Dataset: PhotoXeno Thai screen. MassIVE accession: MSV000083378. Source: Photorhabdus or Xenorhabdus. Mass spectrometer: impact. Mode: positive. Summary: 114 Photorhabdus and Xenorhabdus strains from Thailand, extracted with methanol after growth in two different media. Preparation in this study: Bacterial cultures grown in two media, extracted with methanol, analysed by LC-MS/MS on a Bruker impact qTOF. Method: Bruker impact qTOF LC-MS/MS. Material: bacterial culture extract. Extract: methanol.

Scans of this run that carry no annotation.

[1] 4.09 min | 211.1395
96.043:2.49|97.063:2.40|97.075:2.61|98.059:78.61|99.062:3.30|99.090:2.64|103.052:3.47|110.059:4.07|112.026:6.29|113.070:3.92|114.090:23.36|115.094:2.15|120.080:8.24|125.070:2.81|126.042:2.83|126.078:5.15|126.126:2.30|127.086:9.39|137.070:6.33|138.127:41.87|139.131:4.48|153.065:21.18|154.073:100.00|155.078:9.74|155.153:15.69|183.149:29.81|184.152:4.24|194.118:3.18

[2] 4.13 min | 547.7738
116.070:83.69|132.102:12.50|159.090:14.77|181.095:13.73|201.123:21.50|209.092:19.03|213.123:100.00|214.126:16.20|229.119:26.61|230.122:13.16|244.094:18.75|245.079:24.90|246.144:13.64|247.128:14.11|269.112:19.98|314.208:12.78|361.176:19.70|371.151:39.77|378.171:14.87|430.173:18.75|455.212:13.07|501.263:16.28|544.279:55.22|545.254:30.40|545.278:26.42|546.233:14.11|546.269:43.46|547.778:64.11

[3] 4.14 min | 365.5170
102.054:1.89|110.071:1.60|116.070:6.68|120.080:2.27|129.102:1.94|136.061:28.08|137.063:2.25|148.061:27.59|149.065:1.51|170.059:2.19|184.075:1.47|195.113:1.74|196.094:68.51|197.098:4.12|197.127:1.85|204.124:100.00|205.127:13.31|213.123:3.39|215.140:1.63|217.133:1.85|218.137:1.66|221.093:2.14|239.052:1.65|246.132:2.25|249.135:1.74|310.115:1.47|362.170:2.16|362.203:3.46

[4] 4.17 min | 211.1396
96.044:2.33|96.080:1.83|97.064:2.63|98.059:68.16|99.062:5.68|99.091:2.45|109.075:1.83|109.088:2.04|110.059:4.12|112.026:7.23|113.070:4.21|114.090:28.78|115.094:1.92|125.071:3.31|126.042:2.32|126.078:4.60|127.086:6.01|137.071:5.53|138.127:47.51|139.131:4.28|153.065:15.53|154.073:100.00|155.078:9.33|155.154:18.51|166.123:2.73|183.149:33.62|184.152:3.48|194.118:4.16

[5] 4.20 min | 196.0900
98.059:43.63|98.094:15.06|100.074:21.81|103.054:44.41|107.047:20.00|108.078:18.44|109.074:18.44|109.088:11.69|113.963:11.69|120.081:91.41|121.082:13.77|122.059:21.04|123.091:51.95|124.111:31.42|135.045:25.98|135.090:18.70|136.076:24.94|136.111:17.92|141.139:17.66|149.069:16.88|149.107:100.00|150.090:17.14|153.065:12.73|154.073:50.15|155.087:13.77|164.107:77.39|169.135:13.50|176.107:12.99

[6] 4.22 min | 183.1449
97.966:8.02|105.077:5.98|107.048:4.81|107.060:15.01|108.079:9.33|109.076:4.67|114.090:8.02|115.054:100.00|116.055:7.14|116.947:5.54|119.047:4.81|120.079:12.98|121.075:14.28|122.084:13.12|130.029:5.83|135.093:18.23|136.074:6.12|136.098:8.45|137.105:13.84|138.126:21.86|140.050:8.60|142.062:10.21|145.047:5.10|154.066:11.81|166.150:5.54|168.065:18.37|172.095:11.66|181.095:5.10

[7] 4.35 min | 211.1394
95.071:2.71|96.079:5.67|98.059:99.14|99.062:6.43|110.059:9.51|112.026:4.45|114.090:100.00|115.093:7.48|122.083:2.55|125.070:4.30|126.042:1.71|126.078:2.71|127.086:13.15|137.070:3.80|138.127:73.04|139.130:8.45|153.066:10.18|154.073:51.96|155.077:3.91|155.154:12.56|156.158:1.41|166.123:11.03|167.061:1.68|167.155:2.75|183.149:37.17|184.153:3.15|194.117:7.97|209.128:3.12

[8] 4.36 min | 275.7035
95.059:5.12|100.074:2.18|112.086:21.61|113.089:1.01|114.090:100.00|115.094:5.43|116.070:1.28|120.080:2.04|142.086:68.51|143.089:4.58|185.165:6.92|196.133:1.64|199.145:1.03|213.160:24.65|214.164:2.73|225.171:13.46|226.174:1.66|227.175:1.97|229.133:1.80|230.197:1.73|241.155:1.02|244.213:1.94|275.707:1.97

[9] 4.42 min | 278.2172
95.059:4.53|107.048:3.75|112.086:8.39|114.090:100.00|115.053:2.13|115.094:7.10|120.080:5.04|131.128:3.74|136.076:3.96|141.113:2.89|142.086:24.18|143.088:2.54|156.113:2.20|171.149:6.34|191.086:17.42|192.093:27.47|193.097:4.48|202.078:6.45|203.084:11.04|204.093:3.89|205.101:4.98|213.160:3.52|219.079:2.57|220.088:25.29|221.092:4.42|227.186:4.39|244.213:13.57|245.215:2.22

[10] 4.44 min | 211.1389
95.072:2.49|96.080:2.56|98.059:100.00|99.062:4.56|103.053:11.42|110.059:7.04|112.026:1.75|114.090:61.33|115.094:4.40|120.080:37.01|121.083:4.01|122.083:2.51|125.070:3.65|127.086:10.10|137.069:2.12|138.127:58.35|139.130:5.54|153.065:6.20|154.073:35.74|155.077:4.24|155.153:11.46|166.123:3.85|167.154:4.73|183.149:31.45|184.152:3.05|194.118:6.46|195.092:2.49|209.128:1.99

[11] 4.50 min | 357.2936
98.059:6.27|98.096:1.24|103.053:5.57|110.070:2.53|116.070:41.72|117.073:2.66|120.080:100.00|121.083:6.99|126.054:1.91|132.101:1.72|138.091:1.34|142.086:1.06|195.149:1.30|201.123:2.21|201.137:1.35|213.123:97.75|214.127:10.00|217.133:23.56|218.136:2.52|220.087:1.06|228.080:1.27|245.128:10.69|246.133:1.60|247.128:1.77

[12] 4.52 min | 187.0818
103.053:15.44|105.043:8.09|105.069:8.09|107.048:55.70|108.052:6.81|111.054:15.23|115.053:33.37|116.050:7.21|117.056:9.71|118.063:13.82|119.048:6.54|120.079:23.87|128.050:9.37|130.064:9.10|131.049:100.00|142.065:7.55|144.044:15.70|146.061:6.88|159.068:8.76|159.092:8.09|160.075:31.82|163.086:16.38|169.075:19.15|170.061:9.77|170.082:13.15|172.063:9.77|183.091:9.84|185.071:21.91

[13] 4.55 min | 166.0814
95.048:2.28|103.053:90.92|104.056:4.72|104.074:1.04|105.044:13.42|107.049:1.14|109.016:1.10|109.071:1.30|113.046:1.17|115.055:2.44|116.050:1.54|120.080:100.00|121.082:10.30|123.003:2.78|149.102:1.17|152.063:1.00

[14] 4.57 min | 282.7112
99.090:1.35|100.074:2.68|100.111:1.49|114.090:100.00|115.094:6.59|120.080:3.71|128.106:1.23|131.129:4.54|141.113:6.93|142.086:56.49|143.089:4.29|156.112:2.37|166.086:1.66|185.165:10.48|186.168:1.03|192.093:1.80|202.191:1.42|213.160:19.21|214.162:2.18|220.088:5.06|221.092:1.14|227.186:11.60|228.189:1.38|244.213:46.95|245.216:6.06|254.198:1.48

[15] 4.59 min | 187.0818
102.031:1.62|103.053:7.69|107.047:2.68|115.053:54.15|116.058:10.20|117.057:24.99|118.064:100.00|119.068:6.35|120.079:9.31|121.084:1.83|127.053:3.18|128.052:4.27|131.050:6.07|141.055:1.83|142.065:21.11|143.072:45.63|144.044:4.97|144.079:16.59|145.062:1.91|145.083:1.59|146.060:35.99|147.062:2.22|155.060:5.54|163.087:8.01|170.060:6.25|171.065:2.05|183.089:4.06|184.094:1.45

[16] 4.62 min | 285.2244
99.091:1.30|100.075:3.61|114.090:100.00|115.094:6.44|131.128:5.43|141.113:8.47|142.086:68.95|143.089:4.79|156.112:2.67|185.165:15.21|186.168:1.70|196.133:1.30|202.192:1.55|213.160:27.32|214.163:3.24|227.186:13.82|228.189:1.67|241.154:1.16|244.213:63.72|245.216:8.00|254.198:2.10|285.229:4.10

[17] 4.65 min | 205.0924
102.044:2.72|103.053:20.21|105.070:3.69|115.053:34.91|116.059:8.43|117.057:24.99|118.064:100.00|119.067:8.02|120.080:49.73|121.083:2.72|130.064:31.52|131.069:3.06|132.080:28.15|135.093:2.98|140.049:2.42|142.064:22.38|143.072:40.80|144.080:34.79|145.083:4.77|146.059:65.72|147.062:5.67|155.060:3.47|159.091:8.43|170.060:10.22|188.071:12.49|189.072:3.88|190.076:2.31|203.087:2.84

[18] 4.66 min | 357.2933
103.053:2.54|116.070:76.07|117.073:3.77|120.080:88.53|121.083:7.68|148.075:1.86|195.148:1.67|201.123:1.30|213.123:14.83|214.127:1.31|217.133:100.00|218.136:14.39|245.128:18.30|246.132:3.18|263.139:17.72|264.142:2.87

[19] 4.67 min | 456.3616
114.091:43.51|116.069:35.67|120.081:6.51|141.113:9.12|142.085:46.07|185.164:18.60|188.070:32.89|201.123:11.05|205.097:18.86|213.124:12.55|213.160:29.61|215.138:15.50|227.187:9.59|229.117:8.24|243.134:6.00|244.213:50.20|245.128:7.06|245.216:9.99|282.714:5.80|285.229:100.00|285.730:33.37|286.232:8.09|314.206:7.40|326.244:20.12|344.183:5.94|357.295:39.97|358.299:8.84|456.365:31.01

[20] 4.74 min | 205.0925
95.059:12.46|103.052:26.93|105.043:16.16|115.053:100.00|117.057:56.25|118.064:96.63|119.067:12.79|120.080:99.66|127.055:45.80|128.063:16.83|130.064:70.36|132.081:22.90|135.090:14.82|142.048:16.50|142.064:23.90|143.073:18.86|144.080:21.89|146.058:28.27|147.063:16.16|151.083:17.18|155.059:14.82|161.107:21.22|163.121:21.55|164.093:13.81|170.063:14.14|188.070:11.45|189.073:11.45|191.119:17.18

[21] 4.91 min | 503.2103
116.070:6.21|120.080:1.52|129.101:1.85|130.065:7.57|148.060:2.92|156.080:2.23|159.092:2.79|170.060:1.42|173.057:2.92|183.092:10.08|184.076:48.90|185.080:6.40|188.071:8.37|199.108:2.19|211.087:1.44|213.123:6.55|229.097:100.00|230.100:12.12|231.110:1.51|247.129:1.93|255.148:2.28|257.092:4.11|283.144:4.06|293.130:1.47|328.164:3.15|356.160:2.09|390.182:3.49|503.215:3.70

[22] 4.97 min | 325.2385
95.059:6.18|98.022:3.96|98.059:4.53|100.075:4.17|106.997:3.46|110.069:4.15|112.086:16.97|114.090:100.00|115.093:8.07|116.070:58.25|118.064:5.51|120.081:4.25|126.055:3.66|128.070:3.92|130.065:7.32|132.080:3.52|141.103:5.22|142.086:36.89|144.081:4.25|146.060:14.70|159.093:6.49|171.150:7.18|181.095:3.66|185.165:16.17|188.071:22.12|199.146:3.31|213.159:7.79|225.171:6.28

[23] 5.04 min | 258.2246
95.083:17.65|100.038:17.36|103.053:8.89|107.049:9.61|108.078:12.62|109.100:12.92|110.070:100.00|120.053:14.78|120.080:16.50|128.069:10.19|128.107:12.48|129.102:10.76|130.064:27.69|134.959:10.47|135.055:14.21|143.062:8.75|144.078:22.81|156.081:14.64|157.087:9.04|162.066:8.89|164.082:11.33|167.073:13.20|168.080:11.33|182.096:9.47|186.127:13.92|191.087:9.75|192.065:11.62|242.116:8.75

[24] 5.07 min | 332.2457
95.059:7.61|100.075:2.03|112.086:36.35|113.089:1.96|114.090:82.76|115.094:5.16|142.086:100.00|143.089:7.59|150.129:5.78|185.165:16.76|186.168:2.30|189.040:2.09|196.133:15.97|197.136:1.60|213.160:34.62|214.163:3.96|220.168:13.01|225.171:24.04|226.174:3.64|227.176:8.69|244.213:1.98|255.170:6.94|276.710:6.37|277.212:2.08|312.228:1.78|326.244:43.53|327.247:8.36|332.250:5.29

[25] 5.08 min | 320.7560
100.075:3.74|110.070:2.06|114.090:72.75|115.094:4.31|116.070:2.78|142.086:75.24|143.089:5.40|150.129:54.25|164.128:4.61|182.118:2.54|185.165:40.33|186.169:4.68|196.133:50.24|197.137:7.47|202.191:68.26|203.195:8.59|206.170:2.02|213.160:59.86|214.163:7.48|220.167:100.00|221.171:2.99|227.176:6.83|241.155:2.63|255.170:4.59|276.710:29.76|277.211:9.84|277.714:3.43|320.759:3.04

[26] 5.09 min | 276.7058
95.084:13.85|109.101:5.54|110.070:8.47|114.090:8.58|115.085:4.69|120.080:6.08|128.106:23.14|129.102:22.69|142.122:11.16|156.078:4.86|164.082:4.12|190.078:4.06|191.085:6.62|192.093:32.89|195.149:5.17|197.128:3.81|202.077:4.03|203.085:12.52|204.094:4.83|205.101:14.94|220.088:100.00|220.144:7.98|227.176:7.87|231.081:5.31|235.112:18.63|254.196:10.60|256.133:6.13|273.180:5.17

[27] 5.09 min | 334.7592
95.059:6.32|100.074:2.41|112.086:34.13|113.089:2.09|114.090:82.71|115.094:5.82|142.086:100.00|143.089:7.20|150.129:4.74|171.149:1.55|185.165:17.32|186.168:1.78|189.039:1.82|196.133:15.89|197.136:1.48|213.160:32.91|214.163:3.34|220.167:12.15|225.171:23.47|226.173:3.57|227.176:7.73|244.213:2.77|255.170:7.47|276.710:5.69|312.228:2.45|326.244:43.48|327.247:6.64|332.250:3.93

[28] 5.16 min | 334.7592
95.059:4.93|100.074:4.10|112.086:24.95|114.090:90.14|115.094:6.86|128.070:2.43|141.113:6.97|142.086:100.00|143.089:6.99|150.129:3.31|171.149:12.57|185.165:19.41|196.133:10.28|199.145:7.04|213.160:31.05|214.162:3.56|220.168:9.22|225.171:14.94|226.174:2.82|227.177:8.04|244.213:16.24|245.216:2.40|255.170:7.13|276.710:4.22|312.229:8.78|326.244:36.45|327.247:6.71|332.249:3.33

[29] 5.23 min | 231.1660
95.084:67.63|98.059:26.00|103.053:30.05|109.078:22.55|109.100:26.00|110.022:22.55|110.070:82.67|112.085:30.64|116.062:24.85|118.041:23.12|118.063:27.73|120.081:42.19|126.088:21.96|128.044:26.59|129.102:100.00|130.065:37.57|130.104:33.52|131.116:27.17|132.079:26.00|134.064:26.59|154.158:26.00|158.083:35.84|174.071:23.12|176.123:22.55|181.097:45.09|182.101:24.28|202.078:25.44|215.138:30.64

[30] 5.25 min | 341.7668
100.075:3.33|100.111:1.67|112.086:2.84|114.090:92.72|115.094:6.19|128.106:1.46|131.128:2.72|141.113:8.18|142.086:100.00|143.089:7.42|156.104:1.61|185.165:26.42|186.168:2.76|196.133:4.35|199.180:1.29|213.160:34.81|214.163:4.16|225.171:1.80|227.183:6.81|241.154:1.11|244.213:32.84|245.216:4.13|254.197:2.14|255.170:7.31|326.244:32.59|327.247:5.70|340.260:5.29|341.771:12.42
